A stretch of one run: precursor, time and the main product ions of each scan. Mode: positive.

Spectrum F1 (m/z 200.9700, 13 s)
70.0654[0.05]
84.9598[0.17]
116.9883[0.04]
129.1022[0.03]
134.9989[0.20]
141.1022[0.03]
144.9832[0.03]
153.0095[0.10]
162.9938[0.25]
172.9781[0.11]
184.0456[0.04]
190.9887[1.00]
191.9896[0.10]
200.9729[0.24]

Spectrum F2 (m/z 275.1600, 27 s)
55.0548[0.09]
56.0500[0.04]
69.0338[0.05]
70.0656[0.45]
72.0811[0.06]
82.0659[0.04]
84.0809[0.76]
85.0649[0.04]
86.0603[0.07]
86.0966[0.09]
98.0599[0.05]
100.0757[0.20]
101.0597[0.36]
112.0759[0.92]
112.1116[0.05]
113.0000[0.04]
116.0707[0.07]
118.0864[0.16]
126.0550[0.18]
126.0913[0.05]
128.0707[0.08]
129.0948[0.05]
130.0862[0.45]
138.0552[0.45]
140.0707[1.00]
144.0657[0.09]
144.1024[0.19]
158.1175[0.07]
175.1080[0.05]
197.0923[0.07]
275.1636[0.65]

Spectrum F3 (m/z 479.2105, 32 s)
84.0809[0.31]
333.1516[0.36]
410.6737[0.08]
414.6516[0.08]
479.2089[1.00]

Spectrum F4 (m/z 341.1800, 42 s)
62.0763[0.04]
82.9224[0.04]
84.0811[0.10]
86.0965[0.05]
341.1818[1.00]

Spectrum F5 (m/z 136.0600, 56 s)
55.9349[0.08]
67.0111[0.03]
72.9374[0.07]
76.9332[0.07]
81.0701[0.05]
90.9480[0.07]
91.0543[0.08]
93.0700[0.05]
99.9326[0.04]
100.0149[0.04]
107.0491[0.04]
108.0441[0.04]
111.9694[0.04]
117.9595[0.09]
119.0497[0.05]
136.0619[1.00]

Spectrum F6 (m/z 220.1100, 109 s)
90.9767[0.13]
199.1389[0.07]
202.0975[0.90]
210.0835[0.08]
220.1093[1.00]

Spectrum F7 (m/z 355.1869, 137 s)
70.0659[0.06]
72.0818[0.06]
84.0813[0.12]
99.0905[0.05]
100.0428[0.06]
141.1136[0.05]
180.2075[0.06]
210.1126[0.06]
308.1955[0.07]
355.1867[1.00]

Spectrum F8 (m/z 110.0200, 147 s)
67.0546[0.04]
72.9375[0.04]
77.9990[0.11]
79.0546[0.03]
81.0701[0.03]
87.0041[1.00]
88.0044[0.04]
96.0092[0.15]

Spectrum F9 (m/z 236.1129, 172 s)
118.0652[0.03]
147.0917[0.20]
173.0718[0.04]
189.1023[0.14]
190.1065[0.08]
191.0817[0.89]
192.0853[0.28]
217.0976[1.00]
218.1006[0.30]
236.1106[0.42]

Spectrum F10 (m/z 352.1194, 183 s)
58.0567[0.09]
194.0814[0.13]
207.1495[0.36]
244.0960[0.12]
292.0981[1.00]
334.2411[0.11]
352.1213[0.85]

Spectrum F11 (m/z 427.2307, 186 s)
70.0656[0.12]
84.0813[0.11]
116.0703[0.06]
130.0878[0.05]
143.0714[0.06]
346.1582[0.06]
363.3676[0.06]
409.2194[0.13]
427.2292[1.00]

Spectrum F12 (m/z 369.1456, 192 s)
72.0812[0.06]
84.0809[0.06]
126.9023[0.06]
132.9724[0.06]
136.8989[0.06]
165.8271[0.07]
257.2832[0.06]
282.9442[0.08]
302.9651[0.07]
369.1442[1.00]

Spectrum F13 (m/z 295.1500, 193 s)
55.0549[0.08]
136.0755[0.06]
195.0921[0.11]
232.2200[0.07]
295.1488[1.00]

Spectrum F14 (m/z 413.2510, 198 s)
70.0656[0.04]
72.0814[0.03]
84.0808[0.04]
144.1016[0.02]
395.2401[0.08]
395.2892[0.03]
413.2511[1.00]

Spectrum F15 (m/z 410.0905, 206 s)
66.9441[0.04]
70.0654[0.07]
249.0439[0.09]
307.0649[0.08]
307.7063[0.06]
325.0746[0.69]
343.0858[0.51]
369.0655[1.00]
387.0744[0.86]
394.8097[0.05]

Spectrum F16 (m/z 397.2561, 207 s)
70.0654[0.02]
72.0813[0.09]
114.0913[0.03]
121.1012[0.03]
272.0964[0.02]
297.1611[0.02]
317.2136[0.03]
359.2835[0.03]
379.2949[0.05]
397.2580[1.00]

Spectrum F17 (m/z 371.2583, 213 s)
55.0548[0.08]
81.0703[0.10]
93.0701[0.17]
95.0857[0.20]
101.0598[0.21]
105.0700[0.08]
107.0856[0.08]
109.1010[0.06]
119.0856[0.09]
131.0851[0.06]
133.1013[0.17]
137.0965[0.06]
145.1014[0.20]
147.1165[0.08]
155.0856[0.09]
157.1019[0.10]
159.1168[0.17]
169.1012[0.09]
171.1171[0.06]
183.1168[0.08]
185.1324[0.17]
197.1326[0.08]
211.1484[0.65]
229.1590[0.09]
237.1637[0.07]
252.1869[0.42]
253.1586[0.09]
253.1955[0.30]
255.1745[0.20]
269.1893[0.07]
270.1975[0.92]
271.2055[0.23]
317.2272[0.07]
335.2377[0.39]
353.2476[1.00]
354.2501[0.09]

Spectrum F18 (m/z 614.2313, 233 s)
104.0530[0.21]
116.0708[0.06]
212.0746[0.03]
229.1008[0.06]
239.1040[0.03]
257.0955[1.00]
340.1328[0.18]
368.1289[0.36]

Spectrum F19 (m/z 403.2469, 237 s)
93.0702[0.06]
107.0856[0.07]
166.0873[0.07]
168.1021[0.12]
214.1586[0.05]
219.7982[0.07]
278.1391[0.12]
349.2174[0.07]
367.2264[0.07]
385.2380[0.11]
399.0127[0.06]
403.2520[1.00]

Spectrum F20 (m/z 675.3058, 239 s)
180.1021[1.00]
194.0638[0.05]
206.0846[0.22]
219.7466[0.06]
236.1595[0.06]
249.1664[0.05]
287.0130[0.06]
341.8745[0.05]
348.1856[0.05]
362.2213[0.06]
383.1289[0.67]
583.9659[0.07]
621.8058[0.07]

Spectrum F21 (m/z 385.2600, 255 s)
85.9507[0.03]
95.0856[0.05]
102.9486[0.04]
105.0705[0.05]
107.0855[0.04]
109.1015[0.04]
121.1011[0.06]
133.1014[0.05]
161.1331[0.07]
193.9057[0.04]
385.2574[1.00]

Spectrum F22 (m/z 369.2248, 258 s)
81.0703[0.04]
95.0857[0.05]
277.2161[0.03]
351.2340[0.14]
369.2244[1.00]

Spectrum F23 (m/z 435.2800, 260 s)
57.0645[0.06]
61.9681[0.06]
69.9040[0.05]
84.0809[0.08]
109.1012[0.10]
144.0446[0.10]
238.1537[0.07]
381.2762[0.08]
423.4313[0.07]
435.2829[1.00]

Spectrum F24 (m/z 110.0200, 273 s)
67.0547[0.08]
77.9990[0.10]
81.0701[0.03]
87.0042[1.00]
88.0047[0.04]
96.0094[0.10]

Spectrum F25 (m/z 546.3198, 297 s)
86.0965[0.06]
143.0588[0.06]
145.1246[0.05]
486.3011[0.12]
505.1847[0.06]
546.3235[1.00]

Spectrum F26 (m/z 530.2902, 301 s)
162.1299[0.03]
386.7217[0.03]
457.7281[0.03]
530.2895[1.00]

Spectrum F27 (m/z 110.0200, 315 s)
67.0546[0.12]
72.9374[0.04]
77.9990[0.11]
81.0700[0.04]
87.0042[1.00]
88.0041[0.07]
96.0093[0.12]
97.0098[0.05]

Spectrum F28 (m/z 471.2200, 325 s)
80.9480[0.56]
121.1010[0.05]
140.8551[0.05]
413.2701[0.11]
429.2358[0.09]
435.2481[1.00]
436.2540[0.23]
447.2428[0.35]
448.2466[0.13]
465.2562[0.34]
466.1855[0.06]
466.2560[0.08]

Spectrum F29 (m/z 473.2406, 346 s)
80.9480[1.00]
177.1644[0.03]
413.2365[0.06]
431.2457[0.07]
437.2638[0.12]
449.2574[0.11]
450.2610[0.05]
473.2406[0.08]

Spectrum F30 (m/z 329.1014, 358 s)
90.9771[0.28]
148.0520[0.11]
220.9346[0.12]
329.1017[1.00]

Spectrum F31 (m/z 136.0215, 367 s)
56.0873[0.02]
79.0546[0.04]
81.0701[0.05]
91.0543[0.06]
93.0697[0.03]
107.0859[0.04]
136.0217[1.00]

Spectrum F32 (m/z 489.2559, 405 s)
75.0268[0.03]
80.9482[0.08]
82.9404[0.04]
82.9451[0.14]
90.9767[0.23]
353.2989[0.04]
382.9967[0.04]
421.2690[1.00]
422.2734[0.14]
489.2560[0.18]

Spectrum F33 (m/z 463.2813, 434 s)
51.0607[0.05]
64.9781[0.11]
124.0948[0.08]
126.9238[0.06]
188.0453[0.09]
388.1763[0.07]
463.2821[1.00]

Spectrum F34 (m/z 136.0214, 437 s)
93.0704[0.04]
107.0858[0.04]
109.0764[0.04]
136.0218[1.00]

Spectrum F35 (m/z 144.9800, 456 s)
62.9295[0.19]
103.9556[0.13]
121.9663[1.00]
144.9823[0.05]

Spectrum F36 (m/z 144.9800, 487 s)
62.9295[0.19]
103.9557[0.12]
121.9663[1.00]
144.9823[0.06]

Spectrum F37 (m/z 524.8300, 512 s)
60.0206[0.06]
184.8891[1.00]
222.1669[0.08]
222.9497[0.06]
252.8758[0.52]
320.8621[0.23]
492.5568[0.08]

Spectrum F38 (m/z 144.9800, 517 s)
62.9295[0.20]
103.9557[0.13]
121.9663[1.00]
144.9823[0.05]

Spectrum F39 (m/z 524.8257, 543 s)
52.9107[0.04]
59.0496[0.08]
155.0742[0.04]
184.8890[1.00]
185.8901[0.06]
252.8766[0.73]
320.8642[0.37]

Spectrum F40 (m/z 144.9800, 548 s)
62.9295[0.19]
103.9556[0.11]
121.9662[1.00]
144.9822[0.05]

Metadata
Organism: Rattus norvegicus
Instrument: Q Exactive
Preparation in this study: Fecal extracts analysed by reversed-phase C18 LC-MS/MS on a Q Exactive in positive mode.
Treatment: control diet
Material: feces
Title: ONR Primary - Rat - fecal
